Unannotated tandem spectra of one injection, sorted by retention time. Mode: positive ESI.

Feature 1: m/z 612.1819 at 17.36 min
strong (>30%): 91.0571 149.0447 221.0844 239.0952 283.2827 285.0102 286.0110 287.0081 299.0624 301.0595 311.3147 355.0703 356.0709 357.0681
medium (5-30%): 151.0416 167.0552 223.0819 268.9788 270.9768 281.0522 282.2802 283.0494 300.0631 310.3126 312.3181 346.9743 402.9833 420.9922

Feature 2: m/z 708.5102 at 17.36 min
strong (>30%): 495.2736 551.3373
medium (5-30%): 439.2110 607.4005
weak (<5%): 383.1471 495.1473 495.1883

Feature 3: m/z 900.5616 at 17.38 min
strong (>30%): 562.2434 563.2513
medium (5-30%): 535.2482 622.2629 841.5455
weak (<5%): 490.2235 561.2151 594.2703 813.5480

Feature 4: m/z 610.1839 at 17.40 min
strong (>30%): 91.0570 167.0553 239.0947 282.2789 285.0097 299.0616 310.3101 355.0691
medium (5-30%): 114.0730 149.0447 225.0428 268.9781 281.2950 299.3057 303.0198 309.3261 327.3365 344.9753 373.0802 418.9944
weak (<5%): 75.0259 190.0713 221.0844 283.0320 299.1008 359.0283 400.9878 415.0361

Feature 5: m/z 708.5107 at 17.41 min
strong (>30%): 495.2742 551.3384
medium (5-30%): 439.2112 607.4017
weak (<5%): 383.1477 495.1491 495.1886

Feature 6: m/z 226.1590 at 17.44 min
strong (>30%): 98.9618 99.9696 114.9568 116.9725 117.9803 226.1609
medium (5-30%): 57.9350 58.9429 74.9377 75.9456 79.0545 84.9461 115.9646 124.0763 126.9673 134.0969 139.9888 140.9961
weak (<5%): 55.0545 67.0543 93.0708 95.0855 106.0660 107.0858 120.0814 127.9760 138.0920 143.9597

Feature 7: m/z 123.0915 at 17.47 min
strong (>30%): 82.0649 123.0914
medium (5-30%): 67.0415 80.0574
weak (<5%): 53.0385 54.0418 55.0541 65.0384 67.0540 79.0540 80.0491 81.0696 106.0651 107.0679 108.0681 108.0762

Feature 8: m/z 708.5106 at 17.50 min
strong (>30%): 495.2737 551.3374
medium (5-30%): 439.2108 607.4014
weak (<5%): 89.0606 383.1474 495.1484 495.1880

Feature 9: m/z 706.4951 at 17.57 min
strong (>30%): 495.2742 551.3380
medium (5-30%): 383.1473 439.2108 607.4012
weak (<5%): 495.1885

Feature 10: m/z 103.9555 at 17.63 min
strong (>30%): 60.0806
medium (5-30%): 58.0650 59.0727 62.9288

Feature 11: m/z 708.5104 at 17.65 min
strong (>30%): 495.2738 551.3375
medium (5-30%): 439.2110 607.4007
weak (<5%): 383.1478 495.1482 495.1887

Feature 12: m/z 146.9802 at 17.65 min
strong (>30%): 64.9270
medium (5-30%): 105.9536 123.9642
weak (<5%): 79.0540

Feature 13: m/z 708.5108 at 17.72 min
strong (>30%): 495.2773 551.3409
medium (5-30%): 439.2136 495.1892 607.4038
weak (<5%): 383.1498 495.1522

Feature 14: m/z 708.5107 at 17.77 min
strong (>30%): 495.2738 551.3376
medium (5-30%): 439.2109 607.4007
weak (<5%): 383.1472 495.1482 495.1884

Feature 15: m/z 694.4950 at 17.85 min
strong (>30%): 495.2653 551.3274
medium (5-30%): 439.2029 607.3904
weak (<5%): 89.0591 383.1406

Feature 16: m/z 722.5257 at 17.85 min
strong (>30%): 439.2140 495.2773 511.2720 551.3398
medium (5-30%): 89.0610 133.0881 383.1427 455.2049 567.3365 607.4050
weak (<5%): 107.8986 183.8632

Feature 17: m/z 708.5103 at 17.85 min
strong (>30%): 495.2772 551.3409
medium (5-30%): 439.2136 495.1891 607.4050
weak (<5%): 383.1497 495.1518 496.2798 497.2843

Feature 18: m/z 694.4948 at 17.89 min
strong (>30%): 495.2652 551.3273
medium (5-30%): 439.2030 607.3906
weak (<5%): 89.0594 383.1407

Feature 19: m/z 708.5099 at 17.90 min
strong (>30%): 495.2732 551.3371
medium (5-30%): 439.2104 607.4001
weak (<5%): 383.1468 495.1481 495.1875 496.2773 497.2784

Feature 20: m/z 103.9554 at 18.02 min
strong (>30%): 60.0806
medium (5-30%): 58.0650 59.0728 62.9289

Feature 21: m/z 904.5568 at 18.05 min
strong (>30%): 546.2203 547.2234 548.2263 575.2186 607.2442 608.2479
medium (5-30%): 500.2130 501.2181 502.2195 518.2223 519.2262 520.2306 529.2197 530.2241 531.2283 532.2308 545.2166 557.2080 564.2255 565.2327 566.2400 573.2102 574.2156 576.2219 606.2420 624.2467 625.2573 626.2634

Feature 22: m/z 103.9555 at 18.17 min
strong (>30%): 60.0806 62.9288
medium (5-30%): 58.0649
weak (<5%): 59.0728

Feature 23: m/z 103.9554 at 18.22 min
strong (>30%): 60.0806 62.9288
medium (5-30%): 58.0649 59.0727

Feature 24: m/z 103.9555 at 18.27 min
strong (>30%): 62.9292
medium (5-30%): 58.0653 60.0809

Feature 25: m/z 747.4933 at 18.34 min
strong (>30%): 148.9996
medium (5-30%): 93.0711 95.0867 109.1027 467.2616 599.5132 621.4966
weak (<5%): 83.0866 91.0553 97.1021 107.0868 121.1029 123.1185 133.1027 135.1183 149.1340 161.1345 163.1496 167.0106 175.1510 190.0264 263.2418 439.2300 465.2410 469.2708 491.2620 639.5000 747.4905

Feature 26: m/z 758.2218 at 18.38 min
strong (>30%): 149.0448 221.0849 281.0522 299.0624 344.9769 359.0289
medium (5-30%): 91.0571 167.0552 184.0732 225.0437 227.0228 239.0952 268.9789 285.0100 324.9875 326.9674 341.0186 355.0698 415.0373 690.6378
weak (<5%): 91.0629 114.0734 273.1765 342.9952 355.7498 401.8602 548.1821 633.7550

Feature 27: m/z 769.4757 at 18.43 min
strong (>30%): 170.9795 325.2111 467.2525 489.2337 769.4700
medium (5-30%): 211.0111 433.2070 461.2039
weak (<5%): 124.9380 129.9877 174.8196 226.2566 275.1991 276.8380 325.2549 489.1537 491.2496

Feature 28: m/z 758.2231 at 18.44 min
strong (>30%): 149.0446 221.0843 281.0511 299.0616 341.0170 344.9755 359.0274
medium (5-30%): 91.0571 167.0553 184.0731 225.0429 227.0221 239.0948 285.0097 324.9855 355.0694 415.0353 690.6324
weak (<5%): 114.0733 210.9925 221.0310 268.9781 326.9669 342.9962 399.0051 484.2413 491.5172 594.1545

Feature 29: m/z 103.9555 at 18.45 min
strong (>30%): 60.0806 62.9288
medium (5-30%): 58.0649

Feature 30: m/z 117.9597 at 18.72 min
strong (>30%): 58.0649 59.0727
medium (5-30%): 59.9300 76.9327 94.9433

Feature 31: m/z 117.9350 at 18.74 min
strong (>30%): 58.0649 59.0728
medium (5-30%): 59.9300 76.9327 94.9433
weak (<5%): 72.9369

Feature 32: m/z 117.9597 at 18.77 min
strong (>30%): 58.0651 59.0729
medium (5-30%): 59.9301 76.9329 94.9435
weak (<5%): 72.9370

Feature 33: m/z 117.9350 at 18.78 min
strong (>30%): 58.0649 59.0727
medium (5-30%): 59.9300 76.9327 94.9433
weak (<5%): 72.9368

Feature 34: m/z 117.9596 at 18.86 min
strong (>30%): 58.0653 59.0731
medium (5-30%): 59.9304 76.9332 94.9439
weak (<5%): 57.9350

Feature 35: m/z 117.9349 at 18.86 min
strong (>30%): 58.0649 59.0727
medium (5-30%): 59.9300 76.9327 94.9433
weak (<5%): 57.9346

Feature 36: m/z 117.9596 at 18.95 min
strong (>30%): 58.0649 59.0727
medium (5-30%): 59.9300 76.9327 94.9433
weak (<5%): 57.9346

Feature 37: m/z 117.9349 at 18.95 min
strong (>30%): 58.0649 59.0727
medium (5-30%): 59.9300 76.9327 94.9433
weak (<5%): 57.9346 72.9368

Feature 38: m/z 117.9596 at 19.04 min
strong (>30%): 58.0650 59.0728
medium (5-30%): 59.9301 76.9328 94.9434
weak (<5%): 57.9347

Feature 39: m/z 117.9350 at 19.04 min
strong (>30%): 58.0653 59.0731
medium (5-30%): 59.9304 76.9332 94.9439
weak (<5%): 57.9350

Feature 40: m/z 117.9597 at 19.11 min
strong (>30%): 58.0649 59.0728
medium (5-30%): 59.9300 76.9327 94.9433
weak (<5%): 57.9347

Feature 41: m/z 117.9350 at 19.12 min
strong (>30%): 58.0649 59.0728
medium (5-30%): 59.9300 76.9327 94.9433
weak (<5%): 57.9346

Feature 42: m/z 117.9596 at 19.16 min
strong (>30%): 58.0649 59.0727
medium (5-30%): 59.9300 76.9327 94.9433
weak (<5%): 57.9346

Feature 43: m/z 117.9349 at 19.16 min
strong (>30%): 58.0650 59.0728
medium (5-30%): 59.9301 76.9328 94.9434
weak (<5%): 57.9347

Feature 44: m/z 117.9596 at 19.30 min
strong (>30%): 58.0649 59.0728
medium (5-30%): 59.9300 76.9327 94.9434
weak (<5%): 57.9347

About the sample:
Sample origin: Piper
MS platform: Orbitrap ID-X
Preparation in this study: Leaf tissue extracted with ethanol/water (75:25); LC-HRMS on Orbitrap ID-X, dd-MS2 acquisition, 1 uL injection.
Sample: extract: ethanol/water 75:25; material: leaf; method: LC-HRMS Orbitrap ID-X, dd-MS2, 1 uL injection
Title: Piper Plants LC-HRMS Screening
MassIVE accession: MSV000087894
